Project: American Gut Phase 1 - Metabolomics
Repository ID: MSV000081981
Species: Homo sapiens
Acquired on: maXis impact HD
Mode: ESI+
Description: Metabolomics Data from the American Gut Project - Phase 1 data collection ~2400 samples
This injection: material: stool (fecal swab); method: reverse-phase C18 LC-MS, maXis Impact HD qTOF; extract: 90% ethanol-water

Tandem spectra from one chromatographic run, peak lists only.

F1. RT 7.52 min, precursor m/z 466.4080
{(85.097,14.6)|(89.058,47.3)|(98.982,37.6)|(103.079,23.6)|(126.022,14.6)|(172.994,17.6)|(175.141,22.4)|(215.184,17.6)|(229.220,19.4)|(231.046,17.6)|(231.086,21.8)|(283.260,100.0)|(300.053,17.6)|(313.298,13.9)|(316.289,17.0)|(339.220,14.6)|(405.294,20.6)|(407.245,13.9)|(445.367,17.0)|(447.337,17.6)|(449.375,24.9)|(450.394,15.1)}

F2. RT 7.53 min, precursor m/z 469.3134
{(100.121,2.5)|(111.115,3.2)|(121.062,1.8)|(126.020,2.3)|(133.073,2.2)|(134.089,1.7)|(157.818,2.3)|(162.990,2.0)|(221.150,2.6)|(235.875,1.9)|(257.244,4.6)|(285.273,1.9)|(310.050,2.0)|(332.151,1.8)|(373.340,2.0)|(411.310,2.5)|(449.383,2.8)|(450.394,2.3)|(453.888,2.1)|(466.542,3.9)|(467.302,3.0)|(469.313,100.0)}

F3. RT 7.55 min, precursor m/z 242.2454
{(83.084,5.3)|(84.078,2.6)|(85.099,6.5)|(88.040,3.6)|(95.085,3.9)|(114.131,5.2)|(184.880,3.2)|(236.880,3.7)|(242.247,100.0)}

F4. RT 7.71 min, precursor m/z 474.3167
{(98.985,24.6)|(116.042,7.1)|(135.100,5.6)|(137.007,5.8)|(149.097,7.3)|(156.145,6.6)|(166.079,9.2)|(177.114,10.2)|(179.174,6.8)|(212.945,6.6)|(235.083,6.1)|(294.216,8.0)|(308.115,5.6)|(309.280,24.3)|(313.302,7.3)|(351.193,11.9)|(429.237,5.6)|(471.325,14.1)|(471.360,41.6)|(471.843,12.9)|(472.347,10.0)|(474.317,100.0)}

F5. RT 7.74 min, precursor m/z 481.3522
{(83.082,5.7)|(109.097,4.1)|(135.080,4.9)|(149.023,4.9)|(161.066,5.1)|(188.101,6.5)|(239.145,3.9)|(257.241,3.7)|(267.141,4.7)|(322.256,3.7)|(324.681,4.1)|(353.182,4.1)|(369.022,4.3)|(399.203,5.5)|(403.268,7.4)|(407.687,8.8)|(408.299,3.7)|(423.209,4.7)|(435.378,7.4)|(463.405,3.7)|(479.257,3.7)|(481.347,100.0)}

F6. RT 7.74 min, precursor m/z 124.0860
{(83.058,4.5)|(119.998,0.9)|(124.086,100.0)}

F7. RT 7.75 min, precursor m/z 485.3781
{(99.114,62.5)|(119.993,75.0)|(121.070,100.0)|(156.991,68.7)|(171.015,65.6)|(189.825,90.6)|(286.081,100.0)|(309.126,53.1)|(309.208,68.7)|(365.939,84.4)|(381.361,68.7)|(482.350,62.5)}

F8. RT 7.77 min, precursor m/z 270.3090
{(170.091,6.4)|(189.115,8.9)|(210.062,5.1)|(224.082,4.9)|(270.313,100.0)}

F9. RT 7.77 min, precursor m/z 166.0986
{(83.062,4.3)|(121.071,4.3)|(123.091,4.1)|(124.085,100.0)|(125.045,4.8)|(125.070,9.1)|(149.068,7.7)|(149.107,4.8)|(166.097,81.1)}

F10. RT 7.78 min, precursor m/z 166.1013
{(107.057,5.6)|(124.063,5.1)|(124.086,100.0)|(125.076,19.0)|(142.962,4.0)}

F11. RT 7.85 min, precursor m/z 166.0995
{(95.046,9.7)|(120.081,7.5)|(124.086,100.0)|(125.070,5.0)|(166.096,78.1)}

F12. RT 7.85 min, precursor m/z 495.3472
{(89.062,5.2)|(97.104,7.2)|(98.981,11.6)|(102.064,9.4)|(113.128,7.4)|(116.992,9.4)|(117.087,8.0)|(177.109,12.4)|(221.137,6.3)|(223.146,5.5)|(228.171,6.1)|(261.203,7.2)|(301.723,8.8)|(311.287,6.6)|(331.214,6.1)|(377.209,5.5)|(432.750,6.9)|(433.336,6.3)|(435.269,6.6)|(458.357,6.6)|(492.551,7.7)|(495.341,100.0)}

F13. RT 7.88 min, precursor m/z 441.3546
{(79.054,3.7)|(87.041,5.0)|(91.050,2.7)|(121.066,5.6)|(160.892,2.5)|(162.903,3.9)|(177.111,3.6)|(184.881,2.8)|(205.107,5.3)|(229.102,3.7)|(239.180,4.1)|(240.878,2.8)|(373.174,3.4)|(379.357,4.1)|(423.172,3.7)|(423.293,3.9)|(425.314,3.3)|(438.787,4.0)|(439.201,3.6)|(439.305,3.7)|(439.504,9.3)|(441.354,100.0)}

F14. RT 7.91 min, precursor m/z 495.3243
{(83.087,1.6)|(89.059,12.2)|(98.984,2.7)|(133.083,6.6)|(175.097,3.3)|(177.100,1.8)|(177.111,2.0)|(206.105,1.5)|(221.139,3.0)|(243.137,1.8)|(260.105,1.5)|(265.162,1.6)|(267.270,3.2)|(301.224,1.6)|(309.178,1.8)|(311.293,29.1)|(312.300,9.2)|(330.236,2.4)|(334.183,1.7)|(362.724,2.8)|(434.207,1.7)|(495.324,100.0)}

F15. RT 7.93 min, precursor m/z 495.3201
{(89.057,3.0)|(113.130,2.2)|(121.100,1.3)|(124.080,1.6)|(133.083,2.0)|(146.094,1.4)|(155.099,2.4)|(164.103,1.6)|(177.111,2.8)|(215.146,2.2)|(243.153,1.8)|(254.140,1.3)|(272.207,1.5)|(310.198,1.4)|(311.295,14.0)|(312.298,5.7)|(313.314,1.5)|(452.730,1.7)|(457.337,2.9)|(467.877,1.4)|(493.353,1.5)|(495.325,100.0)}

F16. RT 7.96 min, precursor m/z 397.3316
{(168.035,4.2)|(176.873,6.6)|(257.075,3.7)|(282.096,5.1)|(324.299,4.4)|(397.329,100.0)}

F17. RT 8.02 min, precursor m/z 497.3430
{(86.095,2.9)|(87.042,2.1)|(153.001,3.4)|(166.095,2.1)|(169.098,2.6)|(173.020,2.5)|(177.119,1.7)|(203.147,2.8)|(229.197,2.1)|(244.109,2.5)|(247.053,1.7)|(336.183,3.8)|(438.157,1.7)|(480.757,1.8)|(494.324,2.1)|(494.364,2.2)|(494.569,6.3)|(495.238,1.7)|(495.336,12.3)|(495.449,2.3)|(495.842,12.3)|(497.345,100.0)}

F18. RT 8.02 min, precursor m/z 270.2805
{(109.105,8.2)|(111.000,3.6)|(148.085,4.9)|(213.102,4.0)|(241.245,3.4)|(270.281,100.0)}

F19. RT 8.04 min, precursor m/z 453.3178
{(128.072,4.5)|(178.941,5.0)|(280.038,4.7)|(283.049,6.1)|(345.254,5.4)|(379.182,4.5)|(451.214,7.1)|(451.302,4.7)|(453.312,100.0)}

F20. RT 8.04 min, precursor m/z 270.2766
{(85.102,16.6)|(137.058,4.9)|(229.115,8.1)|(270.277,100.0)}

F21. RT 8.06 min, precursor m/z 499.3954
{(87.043,8.7)|(90.060,7.5)|(98.985,7.8)|(117.089,8.4)|(125.127,5.2)|(177.112,14.5)|(213.222,8.7)|(223.104,7.5)|(240.923,7.0)|(251.194,12.5)|(257.243,6.4)|(310.204,7.0)|(311.296,14.5)|(333.186,7.2)|(335.990,8.4)|(383.325,6.4)|(481.364,7.5)|(491.346,6.1)|(496.320,6.1)|(497.259,5.8)|(497.347,85.8)|(499.396,100.0)}

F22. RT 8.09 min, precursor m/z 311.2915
{(88.075,4.1)|(143.107,5.2)|(184.068,4.7)|(228.846,3.9)|(270.277,3.6)|(311.294,100.0)}

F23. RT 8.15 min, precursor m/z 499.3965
{(98.983,2.4)|(162.901,1.8)|(177.113,2.0)|(186.967,2.1)|(195.014,2.1)|(220.139,1.8)|(298.040,2.2)|(311.294,5.3)|(333.197,1.6)|(347.870,1.4)|(407.294,1.6)|(441.213,1.6)|(477.749,1.5)|(493.595,1.5)|(496.277,1.8)|(496.560,1.5)|(497.185,1.6)|(497.338,5.6)|(497.395,2.4)|(499.395,100.0)}

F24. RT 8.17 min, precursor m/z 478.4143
{(85.101,16.0)|(89.056,3.8)|(97.099,3.4)|(98.100,3.7)|(133.083,6.7)|(153.125,3.5)|(169.193,6.6)|(174.955,5.5)|(179.095,6.3)|(195.117,6.0)|(198.099,5.0)|(210.096,4.3)|(223.917,3.8)|(227.241,7.5)|(252.183,3.3)|(267.177,9.3)|(271.152,3.8)|(285.276,17.0)|(311.294,100.0)|(312.301,35.5)|(461.381,15.9)|(462.384,12.2)}

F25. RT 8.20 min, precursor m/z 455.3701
{(133.085,5.5)|(136.118,5.7)|(149.137,8.3)|(189.070,6.2)|(191.174,9.5)|(217.159,5.7)|(243.901,5.7)|(265.256,4.8)|(272.156,4.5)|(295.793,4.5)|(326.796,5.0)|(345.216,5.2)|(368.207,4.8)|(429.303,7.4)|(439.155,6.4)|(449.054,6.4)|(453.177,5.5)|(453.236,5.5)|(453.315,4.3)|(455.371,100.0)}

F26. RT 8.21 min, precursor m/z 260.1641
{(131.084,5.8)|(175.059,13.5)|(188.073,5.1)|(200.103,5.8)|(219.100,7.0)|(260.162,100.0)}

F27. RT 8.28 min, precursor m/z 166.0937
{(83.059,8.4)|(123.068,3.7)|(124.085,57.9)|(124.947,7.0)|(125.080,9.9)|(133.974,5.7)|(137.069,4.0)|(148.086,10.4)|(151.110,7.1)|(166.097,100.0)}

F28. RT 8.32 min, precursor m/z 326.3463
{(81.070,6.5)|(90.975,5.4)|(137.097,5.1)|(144.086,7.6)|(193.151,9.4)|(198.146,7.0)|(244.995,7.8)|(284.296,8.1)|(286.304,5.7)|(286.963,4.3)|(306.311,4.6)|(324.316,8.9)|(326.342,100.0)}

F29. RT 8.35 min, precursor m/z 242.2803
{(183.137,4.5)|(187.113,7.2)|(199.184,4.7)|(240.271,11.5)|(242.282,100.0)}

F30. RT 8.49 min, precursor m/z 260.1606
{(130.068,3.5)|(146.058,10.3)|(175.064,20.9)|(176.072,7.5)|(188.066,6.9)|(235.860,3.1)|(260.163,100.0)}

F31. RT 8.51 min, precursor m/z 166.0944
{(123.069,3.6)|(124.008,3.8)|(124.086,58.3)|(125.064,5.6)|(126.034,3.3)|(138.064,2.7)|(151.049,4.4)|(166.097,100.0)}

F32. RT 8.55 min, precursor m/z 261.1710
{(148.074,21.8)|(149.084,21.8)|(163.056,28.6)|(175.059,100.0)|(176.065,26.0)|(188.068,31.1)|(204.878,28.6)|(215.129,22.7)|(217.005,18.5)|(241.855,20.2)}

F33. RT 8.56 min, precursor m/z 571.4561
{(99.081,8.5)|(117.092,6.8)|(135.069,5.4)|(169.034,6.0)|(197.067,5.0)|(206.919,5.8)|(213.104,4.8)|(219.169,5.0)|(238.176,6.6)|(282.284,4.8)|(283.183,5.8)|(312.321,5.4)|(327.149,5.6)|(488.336,5.4)|(501.236,6.6)|(568.130,6.2)|(568.396,7.3)|(568.568,17.2)|(568.848,5.4)|(569.296,5.2)|(569.559,12.9)|(571.453,100.0)}

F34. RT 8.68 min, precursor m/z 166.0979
{(85.038,4.0)|(123.091,2.9)|(124.086,77.8)|(125.070,13.8)|(125.091,7.0)|(135.093,4.3)|(147.091,3.3)|(148.087,6.8)|(149.022,2.3)|(149.089,3.1)|(150.072,4.0)|(166.096,100.0)}

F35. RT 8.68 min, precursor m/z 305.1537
{(121.087,8.4)|(135.093,9.7)|(151.073,10.7)|(158.120,10.4)|(178.060,6.8)|(178.130,8.4)|(203.152,10.0)|(204.139,7.1)|(208.127,6.1)|(244.155,7.4)|(289.095,6.8)|(303.133,5.8)|(305.155,100.0)}

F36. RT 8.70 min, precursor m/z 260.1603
{(85.063,4.1)|(90.969,4.1)|(118.065,2.9)|(141.977,3.2)|(175.063,19.0)|(218.111,3.2)|(229.055,4.2)|(235.895,3.6)|(258.149,3.3)|(258.209,3.9)|(260.163,100.0)}

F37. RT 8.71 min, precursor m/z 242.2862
{(85.100,13.0)|(161.101,5.3)|(163.151,5.9)|(200.116,7.6)|(226.183,8.1)|(242.285,100.0)}

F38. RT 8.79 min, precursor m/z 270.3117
{(123.081,6.1)|(142.953,6.4)|(156.007,8.1)|(185.131,6.1)|(195.029,6.6)|(209.187,7.8)|(228.956,7.1)|(229.088,7.6)|(229.139,7.8)|(230.139,9.1)|(242.158,6.4)|(270.314,100.0)}

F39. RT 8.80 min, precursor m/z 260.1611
{(86.093,2.7)|(98.068,2.9)|(147.068,3.0)|(175.061,24.0)|(176.064,8.7)|(185.094,3.6)|(191.088,2.2)|(221.099,2.4)|(260.162,100.0)}

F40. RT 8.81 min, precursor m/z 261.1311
{(121.012,12.0)|(147.070,8.9)|(175.062,68.7)|(184.075,7.1)|(186.051,11.3)|(188.071,23.9)|(189.074,8.6)|(220.144,7.7)|(232.163,8.9)|(261.133,100.0)}

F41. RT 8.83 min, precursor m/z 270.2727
{(85.099,100.0)|(140.152,100.0)|(151.997,65.7)|(167.135,54.3)}

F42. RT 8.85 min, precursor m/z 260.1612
{(90.976,2.1)|(108.057,1.7)|(117.059,1.6)|(175.059,12.5)|(176.062,2.6)|(176.085,1.7)|(184.065,2.7)|(188.072,2.5)|(190.085,2.0)|(191.078,2.0)|(201.099,1.4)|(202.090,1.8)|(218.099,1.4)|(260.163,100.0)}

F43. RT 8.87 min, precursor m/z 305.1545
{(90.052,4.4)|(105.066,5.1)|(112.081,4.7)|(135.067,5.3)|(221.112,4.7)|(233.131,4.7)|(243.085,7.2)|(303.094,8.9)|(303.147,10.6)|(305.155,100.0)}

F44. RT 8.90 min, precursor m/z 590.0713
{(117.077,9.7)|(175.133,8.8)|(209.887,7.6)|(215.143,7.3)|(220.163,9.4)|(225.172,14.4)|(234.186,10.6)|(275.874,8.2)|(277.206,7.9)|(302.210,8.8)|(310.312,15.0)|(311.304,10.6)|(384.733,12.3)|(389.239,8.5)|(444.329,7.6)|(505.335,17.0)|(526.276,10.6)|(546.663,7.6)|(587.489,7.9)|(587.546,17.6)|(588.382,8.8)|(590.066,100.0)}

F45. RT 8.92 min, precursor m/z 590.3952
{(117.093,6.4)|(119.092,6.9)|(157.095,9.1)|(289.164,5.0)|(301.180,5.8)|(310.309,26.2)|(322.260,6.1)|(327.292,5.8)|(327.340,6.1)|(351.228,6.6)|(384.747,5.8)|(433.205,11.0)|(487.316,6.1)|(503.312,5.0)|(507.387,5.8)|(546.639,5.8)|(555.407,5.5)|(587.029,6.1)|(587.419,7.5)|(587.544,14.6)|(588.575,11.6)|(590.403,100.0)}

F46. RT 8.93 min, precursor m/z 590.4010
{(135.055,6.3)|(153.058,7.3)|(175.131,11.2)|(186.119,7.6)|(204.149,13.9)|(215.139,13.4)|(254.112,8.1)|(269.077,7.3)|(287.199,7.1)|(309.324,8.5)|(310.311,16.6)|(409.784,9.0)|(457.334,9.8)|(505.341,6.6)|(521.139,11.2)|(566.676,11.5)|(574.383,7.3)|(587.422,13.4)|(587.555,13.7)|(588.560,11.2)|(588.884,9.0)|(590.399,100.0)}

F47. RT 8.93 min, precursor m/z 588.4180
{(99.115,16.9)|(117.091,27.5)|(126.076,14.8)|(139.035,15.3)|(154.094,13.8)|(165.097,27.0)|(186.109,13.2)|(193.129,12.7)|(267.843,20.1)|(286.710,14.8)|(289.213,13.8)|(310.262,15.3)|(318.129,30.2)|(387.893,12.7)|(396.182,12.7)|(405.108,12.7)|(441.323,15.3)|(531.263,13.8)|(558.032,16.4)|(585.394,47.1)|(585.469,87.8)|(586.472,100.0)}

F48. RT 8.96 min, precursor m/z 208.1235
{(82.062,14.9)|(83.066,9.7)|(107.054,13.9)|(124.077,15.9)|(146.072,19.5)|(148.087,72.3)|(150.064,28.7)|(165.084,9.2)|(165.113,100.0)|(166.094,59.0)|(166.120,13.9)|(167.053,8.2)|(168.072,37.4)|(190.084,10.8)|(206.115,10.8)}

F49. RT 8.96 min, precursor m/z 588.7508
{(98.983,31.5)|(117.090,70.7)|(172.096,30.4)|(175.126,31.5)|(186.125,75.0)|(188.985,29.3)|(247.829,31.5)|(273.185,43.5)|(275.937,23.9)|(286.854,35.9)|(322.712,32.6)|(344.255,46.7)|(363.048,23.9)|(371.232,32.6)|(390.262,33.7)|(393.959,23.9)|(419.123,50.0)|(425.041,35.9)|(531.230,35.9)|(583.408,38.0)|(585.749,48.9)|(586.473,100.0)}

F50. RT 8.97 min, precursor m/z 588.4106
{(83.083,30.0)|(131.998,35.0)|(139.107,33.8)|(159.137,32.5)|(175.130,48.7)|(233.178,30.0)|(234.179,30.0)|(247.235,36.2)|(247.831,31.3)|(264.091,31.3)|(267.164,42.5)|(285.951,40.0)|(288.997,32.5)|(305.869,48.7)|(313.195,47.5)|(323.259,28.7)|(475.189,42.5)|(476.189,28.7)|(531.248,100.0)|(585.462,65.0)|(586.467,40.0)}

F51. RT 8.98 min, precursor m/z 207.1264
{(148.087,19.4)|(150.065,20.5)|(165.077,8.0)|(165.113,52.4)|(166.098,34.3)|(173.070,7.4)|(175.055,8.5)|(189.984,5.9)|(190.079,5.9)|(207.123,100.0)}

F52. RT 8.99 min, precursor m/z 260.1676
{(137.083,8.4)|(137.095,15.3)|(138.100,9.9)|(147.065,23.3)|(149.078,7.9)|(175.062,100.0)|(176.072,14.4)|(179.080,11.4)|(188.070,9.4)|(190.085,21.3)|(200.088,10.9)|(217.125,10.9)|(220.122,12.4)|(231.095,8.9)|(242.131,15.3)}

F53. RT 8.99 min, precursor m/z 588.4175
{(81.033,64.2)|(117.089,91.1)|(155.093,44.8)|(173.117,53.7)|(186.128,74.6)|(215.141,47.8)|(255.222,40.3)|(267.178,47.8)|(282.126,40.3)|(285.813,44.8)|(363.055,76.1)|(419.132,50.7)|(489.347,50.7)|(497.661,44.8)|(498.310,67.2)|(545.376,79.1)|(572.182,62.7)|(574.899,50.7)|(583.732,40.3)|(584.989,55.2)|(585.481,100.0)|(586.446,43.3)}

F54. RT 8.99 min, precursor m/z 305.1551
{(104.048,5.2)|(149.016,8.8)|(168.042,9.1)|(175.060,8.5)|(225.086,4.7)|(231.879,7.4)|(244.169,9.6)|(257.089,7.4)|(266.093,9.1)|(275.109,7.7)|(288.137,9.6)|(303.144,5.5)|(305.157,100.0)}

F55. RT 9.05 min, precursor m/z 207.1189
{(115.052,16.8)|(125.082,14.1)|(137.925,15.7)|(148.086,39.8)|(149.072,26.7)|(150.055,14.7)|(154.051,19.4)|(165.111,100.0)|(165.159,17.3)|(166.108,23.0)|(167.103,13.6)|(190.117,14.7)|(191.131,19.4)}

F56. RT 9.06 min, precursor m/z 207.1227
{(83.059,21.9)|(110.072,6.2)|(124.084,12.2)|(126.077,5.4)|(139.036,8.1)|(148.087,27.3)|(149.090,5.4)|(150.064,29.7)|(165.113,77.8)|(166.099,17.8)|(166.122,6.5)|(178.051,4.6)|(188.119,7.6)|(189.113,7.8)|(191.088,8.4)|(207.122,100.0)}

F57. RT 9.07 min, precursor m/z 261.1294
{(146.033,6.6)|(146.056,9.8)|(147.067,6.3)|(175.062,65.4)|(176.065,5.3)|(218.886,5.0)|(220.065,5.8)|(225.829,8.4)|(244.176,4.7)|(261.130,100.0)}

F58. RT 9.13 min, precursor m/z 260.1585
{(80.948,13.1)|(118.082,15.8)|(120.049,18.0)|(130.064,29.5)|(133.080,12.0)|(146.058,34.9)|(147.061,13.1)|(160.022,16.4)|(175.062,100.0)|(176.066,19.1)|(188.067,9.3)|(205.087,16.9)|(217.114,10.4)|(244.294,14.7)}

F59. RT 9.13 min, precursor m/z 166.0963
{(84.045,2.6)|(84.061,3.0)|(107.057,4.7)|(110.063,2.4)|(123.054,2.0)|(123.090,1.8)|(123.118,2.2)|(124.086,99.0)|(125.074,6.8)|(125.104,2.7)|(139.102,2.0)|(150.064,3.2)|(166.095,100.0)}

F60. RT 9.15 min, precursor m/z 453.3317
{(98.988,7.8)|(104.070,5.9)|(116.994,4.6)|(169.027,3.6)|(186.906,3.6)|(187.036,31.2)|(189.821,3.4)|(190.015,5.1)|(191.079,7.8)|(285.807,4.0)|(386.986,5.3)|(394.208,5.7)|(396.244,5.9)|(435.361,5.3)|(451.212,12.8)|(453.337,100.0)}

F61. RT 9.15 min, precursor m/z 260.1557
{(90.976,8.0)|(147.069,21.1)|(148.088,10.5)|(150.064,13.9)|(150.087,12.2)|(175.061,100.0)|(176.065,10.5)|(177.109,13.9)|(188.066,8.4)|(189.072,11.0)|(215.130,11.4)|(216.109,8.0)|(217.109,11.4)|(218.107,12.7)|(219.144,9.7)|(229.127,6.7)|(247.823,10.1)|(258.277,9.3)}

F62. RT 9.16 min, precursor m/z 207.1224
{(124.084,6.9)|(125.081,3.4)|(127.062,3.1)|(133.037,3.6)|(146.056,2.3)|(148.084,14.0)|(149.090,5.9)|(150.067,5.5)|(164.089,2.4)|(165.066,2.5)|(165.111,39.8)|(166.099,8.0)|(168.075,2.1)|(207.122,100.0)}

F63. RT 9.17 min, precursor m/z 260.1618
{(90.977,2.9)|(126.117,2.3)|(134.073,1.9)|(147.066,3.1)|(161.043,2.6)|(175.061,19.2)|(176.068,3.6)|(202.098,2.0)|(219.114,2.8)|(243.148,2.0)|(258.270,1.7)|(260.164,100.0)}
